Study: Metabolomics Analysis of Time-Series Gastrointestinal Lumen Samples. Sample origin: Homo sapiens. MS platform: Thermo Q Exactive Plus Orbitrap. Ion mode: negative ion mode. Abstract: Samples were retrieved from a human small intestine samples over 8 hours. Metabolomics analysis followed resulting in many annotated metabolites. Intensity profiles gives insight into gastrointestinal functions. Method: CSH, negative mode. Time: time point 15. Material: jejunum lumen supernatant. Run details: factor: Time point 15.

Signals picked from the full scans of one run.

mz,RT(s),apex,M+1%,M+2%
918.0242,373,1.4e5,103,-
330.9991,373,1.0e5,-,-
126.9997,373,9.7e5,-,-
201.0243,373,1.1e5,-,-
242.9843,373,1.0e5,-,-
459.4193,374,2.8e5,38,-
310.9012,374,1.5e5,-,-
495.3963,374,1.5e5,26,-
501.4302,374,1.3e5,-,-
214.0647,374,1.2e5,-,-
276.9420,374,1.0e5,-,-
135.0342,375,2.6e5,-,-
156.9795,375,1.4e5,-,-
213.1352,376,1.6e5,-,-
269.2479,376,1.1e5,-,-
176.9480,376,2.5e5,-,-
292.9450,376,1.2e5,-,-
156.9419,377,2.1e5,-,-
344.1343,377,1.6e5,-,-
578.4281,377,1.2e5,-,-
284.9895,377,1.2e5,-,-
394.2617,377,2.2e5,-,-
155.9455,377,2.0e5,-,-
482.3317,377,1.7e5,-,-
135.0343,378,2.5e5,-,-
236.9703,378,1.5e5,-,-
210.9305,378,3.3e5,-,-
232.9781,378,1.9e5,-,-
137.0259,378,1.6e5,-,-
882.5432,378,1.4e5,83,-
226.0896,378,1.3e5,-,-
369.2394,379,9.4e5,19,-
800.5408,379,7.9e5,53,-
368.2460,379,5.9e5,-,-
409.4038,379,5.7e5,32,-
139.0055,379,5.6e5,-,-
449.3110,379,3.6e5,29,-
577.4242,379,3.5e5,-,-
439.2822,379,2.6e5,-,-
262.0201,379,2.4e5,-,-
212.0993,379,2.1e5,-,-
483.3263,379,2.0e5,27,-
492.3603,379,1.9e5,-,-
786.5249,379,1.8e5,-,-
508.3476,379,1.7e5,-,-
298.1290,379,1.6e5,-,-
316.1032,379,1.6e5,-,-
287.9935,379,1.4e5,-,-
334.1055,379,1.3e5,-,-
256.0820,379,1.2e5,-,-
776.4967,379,1.2e5,-,-
681.5062,379,1.2e5,-,-
445.3525,379,1.1e5,-,-
868.5277,379,1.1e5,-,-
297.1521,379,1.1e5,-,-
179.6347,379,9.7e4,-,-
212.0926,379,4.4e5,-,-
212.9264,379,3.0e5,-,-
445.2202,379,2.9e5,-,-
447.2170,379,1.4e5,-,-
220.0189,379,1.4e5,-,-
286.9109,380,3.7e5,-,-
917.5180,380,2.2e5,74,-
677.4899,380,1.2e5,-,-
140.9846,380,1.1e5,-,-
212.1025,380,9.9e4,-,-
126.9997,380,9.1e5,-,-
135.0343,380,2.7e5,-,-
701.5345,381,1.2e5,-,-
917.0156,381,2.0e5,83,-
642.5305,381,1.5e5,-,-
212.0483,382,1.4e5,-,-
404.8959,382,1.2e5,-,-
600.5115,382,3.1e5,39,-
545.5378,382,2.8e5,-,-
212.0452,382,1.4e5,-,-
157.0855,382,1.3e5,-,-
394.2867,382,9.7e4,-,-
234.9198,383,2.5e5,-,-
628.5467,383,1.9e5,-,-
297.9967,383,1.5e5,-,-
482.3321,383,1.3e5,-,-
507.3731,383,1.5e5,-,-
963.0405,383,1.3e5,-,-
933.0286,384,4.5e5,-,-
199.1693,384,1.2e5,-,-
934.6643,385,2.4e5,-,-
933.5307,385,4.4e5,58,-
845.4868,385,1.5e5,132,-
935.6679,386,1.5e5,-,-
227.2007,386,1.2e5,-,-
409.2438,386,1.1e5,-,-
464.9171,386,1.0e5,-,-
651.5189,386,2.2e5,-,-
627.4743,386,1.6e5,-,-
137.0259,387,1.3e5,-,-
213.0215,387,1.5e5,-,-
652.5225,388,1.1e5,-,-
212.0140,388,8.7e5,7,-
212.9266,388,2.8e5,-,-
213.1335,388,1.6e5,-,-
440.9967,389,1.1e5,-,-
212.0516,389,2.6e5,-,-
344.9290,389,1.5e5,-,-
127.0001,389,9.1e5,-,-
861.5006,389,2.5e5,102,-
831.4900,389,1.7e5,68,-
284.2668,389,1.5e5,-,-
316.1030,389,1.5e5,-,-
115.9191,389,1.1e5,-,-
215.0813,389,1.1e5,-,-
396.9293,390,1.7e5,-,-
214.0648,390,1.1e5,-,-
211.0661,390,1.1e5,-,-
218.9625,390,1.0e5,-,-
663.5191,390,5.1e5,51,-
139.0055,390,4.0e5,-,-
240.9445,390,1.0e5,-,-
394.2618,391,1.8e5,-,-
279.2320,391,2.2e5,-,-
656.4911,392,2.5e5,-,-
482.3318,392,1.9e5,-,-
445.3527,392,1.7e5,-,-
344.1345,392,1.1e5,-,-
645.5405,392,1.5e5,-,-
854.6628,392,1.4e5,76,-
426.9323,392,1.3e5,-,-
646.5351,392,1.2e5,-,-
212.0994,393,1.6e5,-,-
592.4442,393,1.2e5,-,-
644.5373,393,4.3e5,-,-
212.0959,393,2.5e5,-,-
212.1040,393,1.5e5,-,-
215.0809,393,1.2e5,-,-
264.0158,393,1.0e5,-,-
842.6710,394,2.0e5,-,-
148.1116,394,1.7e5,-,-
541.4937,394,1.0e5,-,-
925.0314,394,9.9e4,-,-
591.4408,394,2.5e5,-,-
878.6473,394,2.0e5,-,-
211.2244,395,2.7e5,-,-
853.6360,395,1.8e5,-,-
902.6928,395,1.2e5,51,-
287.9934,395,1.1e5,-,-
876.6764,396,2.7e5,42,-
213.1359,396,1.6e5,-,-
879.6505,396,1.2e5,-,-
852.6321,396,4.1e5,-,-
599.5273,396,3.9e5,50,42
816.6555,396,3.6e5,55,-
623.5718,396,2.9e5,-,-
854.6317,396,1.8e5,52,-
609.5569,397,1.2e5,-,-
529.4609,397,9.3e5,42,4
215.0810,397,9.7e4,-,-
626.5461,398,1.5e5,-,-
602.5275,398,1.1e5,-,-
358.9940,398,1.5e5,-,-
137.0260,398,1.6e5,-,-
212.1340,399,8.0e5,-,-
212.9268,400,2.9e5,-,-
211.2260,400,2.6e5,-,-
212.1033,400,1.3e5,-,-
214.0649,400,1.0e5,-,-
924.0238,400,3.5e5,105,-
264.0157,400,1.0e5,-,-
925.5285,401,1.5e5,-,-
215.0813,401,1.1e5,-,-
276.9907,401,1.4e5,-,-
505.4219,401,1.1e5,-,-
334.1055,401,9.8e4,-,-
370.8674,401,1.3e5,-,-
139.0054,402,3.7e5,-,-
156.9419,402,1.7e5,-,-
418.9115,402,1.1e5,-,-
256.0820,402,9.5e4,-,-
227.2006,403,1.2e5,-,-
218.9624,403,1.1e5,-,-
577.4138,403,1.1e5,-,-
291.0426,404,1.2e5,-,-
212.1338,404,9.1e5,-,-
201.0242,404,1.2e5,-,-
852.4950,404,1.8e5,78,-
822.4834,404,1.2e5,-,-
836.6356,404,1.0e5,-,-
336.9632,405,1.1e5,-,-
705.5513,405,1.1e5,-,-
213.1358,406,1.5e5,-,-
383.1734,406,1.1e5,-,-
860.6823,406,9.8e4,-,-
212.1081,406,9.1e4,-,-
240.9446,406,9.9e4,-,-
811.6238,406,1.3e5,-,-
765.6176,407,8.9e5,56,19
801.5946,407,8.6e5,69,41
212.0516,407,2.6e5,-,-
212.0993,407,1.9e5,-,-
213.0193,407,1.5e5,-,-
825.6399,407,1.5e5,-,-
853.5002,407,9.7e4,-,-
126.0908,407,1.1e5,-,-
213.0147,407,1.0e5,-,-
135.0343,407,2.4e5,-,-
215.0813,407,9.7e4,-,-
213.1324,408,1.5e5,-,-
116.0238,408,9.7e4,-,-
486.8985,408,1.0e5,-,-
135.0342,409,2.5e5,-,-
148.1117,409,1.4e5,-,-
382.9143,410,1.1e5,-,-
619.4597,410,1.5e5,-,-
304.2102,411,1.7e5,-,-
379.2672,411,1.4e5,-,-
132.6190,411,1.0e5,-,-
132.3683,411,2.5e5,-,-
529.2383,411,2.0e5,-,-
213.0204,411,1.6e5,-,-
196.0238,411,1.5e5,-,-
132.3651,412,5.2e5,-,-
798.6444,412,3.6e5,-,-
507.3736,412,2.3e5,-,-
577.4131,412,2.2e5,32,-
132.6160,412,1.9e5,-,-
482.3317,412,1.8e5,-,-
156.9796,412,1.5e5,-,-
858.6659,412,4.6e5,66,-
483.3265,412,2.1e5,27,-
836.6205,412,1.7e5,-,-
212.0473,412,1.6e5,-,-
137.0259,412,1.4e5,-,-
834.6219,413,4.0e5,72,-
799.6481,413,2.2e5,-,-
284.9895,413,1.7e5,-,-
508.3476,413,1.4e5,-,-
837.6221,414,1.2e5,-,-
146.0232,414,1.3e5,-,-
141.0453,414,1.1e5,-,-
842.6708,415,1.2e5,-,-
603.4747,415,1.2e5,-,-
627.5186,416,3.0e5,20,-
866.6475,416,2.7e5,62,42
878.6474,416,9.9e4,-,-
830.6712,416,3.6e5,57,29
890.6921,416,2.9e5,51,-
213.1324,416,1.4e5,-,-
269.2478,416,1.4e5,-,-
126.0909,416,1.3e5,-,-
135.0344,417,2.1e5,-,-
334.1058,417,1.2e5,-,-
366.9922,417,1.3e5,-,-
137.0260,418,1.7e5,-,-
639.5192,418,1.5e5,34,-
634.5214,418,9.6e5,41,33
629.4904,418,5.9e5,51,29
644.5506,418,3.0e5,49,-
141.0463,418,1.1e5,-,-
440.9475,418,1.0e5,-,-
140.9998,419,8.4e5,-,-
292.9448,419,1.2e5,-,-
374.8934,419,9.7e4,-,-
215.0809,420,1.0e5,-,-
186.1125,420,1.0e5,-,-
486.8985,421,1.3e5,-,-
418.9115,421,1.1e5,-,-
115.9191,421,1.7e5,-,-
212.9271,421,2.9e5,-,-
440.9966,421,1.2e5,-,-
441.2793,421,1.2e5,-,-
212.1343,422,6.1e5,-,-
139.0055,422,5.5e5,-,-
682.5245,422,2.5e5,48,-
482.3318,422,2.2e5,-,-
439.2821,422,2.0e5,-,-
213.0188,422,1.5e5,-,-
842.6711,422,1.3e5,-,-
287.9934,422,1.2e5,-,-
445.3528,422,1.3e5,-,-
211.2254,423,2.9e5,-,-
135.0344,423,2.6e5,-,-
286.1105,423,1.3e5,-,-
662.5350,423,2.1e5,-,-
628.5424,423,1.9e5,-,-
311.1677,424,2.9e5,-,-
212.0483,424,2.3e5,-,-
678.6030,424,1.4e5,-,-
723.5579,424,1.4e5,-,-
652.5870,424,4.9e5,40,-
419.3186,424,4.7e5,-,-
577.4130,424,4.2e5,39,-
507.5129,424,3.4e5,-,-
819.6364,424,2.9e5,49,-
370.2427,424,1.7e5,-,-
155.9454,424,1.6e5,-,-
705.5509,424,1.6e5,-,-
533.4042,424,1.6e5,-,-
126.0908,424,1.3e5,-,-
383.1736,424,1.2e5,-,-
293.1748,424,5.4e5,-,-
449.3110,424,4.4e5,-,-
619.4600,424,3.1e5,-,-
316.1031,424,2.6e5,-,-
394.2616,424,1.8e5,-,-
171.1376,424,1.8e5,-,-
491.3580,425,9.5e5,37,7
358.1501,425,8.9e5,27,-
433.3340,425,8.1e5,31,-
256.2353,425,3.1e5,-,-
393.2942,425,2.9e5,-,-
437.4351,425,2.7e5,-,-
233.9231,425,1.8e5,-,-
116.9269,425,1.5e5,-,-
256.0820,425,1.5e5,-,-
417.3208,425,1.3e5,-,-
389.2896,425,1.2e5,-,-
114.9347,425,1.1e5,-,-
393.2833,425,4.6e5,28,-
344.1344,425,2.8e5,-,-
420.3221,425,1.3e5,-,-
508.5163,426,1.7e5,-,-
212.0959,426,2.4e5,-,-
135.0343,426,2.3e5,-,-
137.0259,426,2.1e5,-,-
118.0282,426,2.0e5,-,-
379.2673,426,1.7e5,-,-
220.0189,426,1.7e5,-,-
218.9625,426,1.0e5,-,-
208.9335,427,6.1e5,-,-
143.1062,427,3.6e5,-,-
298.1291,427,3.2e5,-,-
230.0479,427,3.0e5,-,-
325.1832,427,2.8e5,-,-
173.9561,427,2.7e5,-,-
212.0994,427,2.1e5,-,-
620.4625,427,1.6e5,-,-
508.3741,427,1.5e5,-,-
777.5903,427,1.4e5,-,-
227.2006,427,1.2e5,-,-
286.9110,427,3.2e5,-,-
234.9198,427,2.2e5,-,-
304.2075,427,1.5e5,-,-
140.9839,427,1.4e5,-,-
409.2436,427,1.3e5,-,-
344.9783,427,1.2e5,-,-
455.0121,427,1.2e5,-,-
310.9012,428,1.7e5,-,-
450.3134,428,1.5e5,-,-
332.2695,428,1.1e5,-,-
140.9997,428,8.3e5,-,-
212.9261,428,2.6e5,-,-
240.9446,428,1.7e5,-,-
121.0279,428,1.5e5,-,-
445.2202,428,2.2e5,-,-
297.9966,428,1.3e5,-,-
138.0181,428,1.2e5,-,-
157.0855,429,1.4e5,-,-
173.1168,430,9.6e4,-,-
232.9782,430,1.6e5,-,-
874.6883,430,1.1e5,-,-
654.5580,430,1.0e5,-,-
220.9948,430,9.8e4,-,-
409.2435,431,1.0e5,-,-
858.6660,431,1.1e5,-,-
812.6601,432,4.7e5,46,-
212.0482,432,1.6e5,-,-
872.6816,432,4.7e5,52,-
848.6369,433,5.7e5,53,47
176.9480,434,2.3e5,-,-
779.5967,434,1.2e5,-,-
780.6018,434,1.0e5,-,-
880.6636,434,5.1e5,51,47
212.0517,435,2.4e5,-,-
226.0896,435,1.5e5,-,-
227.2007,435,1.1e5,-,-
211.2253,435,2.1e5,-,-
844.6867,436,6.9e5,51,8
904.7075,436,4.9e5,48,-
213.0202,437,1.6e5,-,-
288.9078,437,1.6e5,-,-
316.9833,437,1.1e5,-,-
305.0585,437,9.4e4,-,-
276.9420,438,1.3e5,-,-
215.0806,438,9.3e4,-,-
764.6065,439,2.4e5,-,-
627.5585,439,2.3e5,53,25
212.0992,439,1.8e5,-,-
667.5507,439,1.4e5,-,-
137.0260,439,1.2e5,-,-
763.6021,439,2.8e5,-,-
651.6032,439,1.5e5,32,-
196.0237,439,1.4e5,-,-
220.9949,439,1.0e5,-,-
157.0855,440,1.4e5,-,-
412.9163,440,9.5e4,-,-
336.9088,440,1.4e5,-,-
240.9446,440,1.0e5,-,-
212.0959,441,2.4e5,-,-
212.0483,442,2.2e5,-,-
440.9477,442,1.0e5,-,-
212.9266,443,2.6e5,-,-
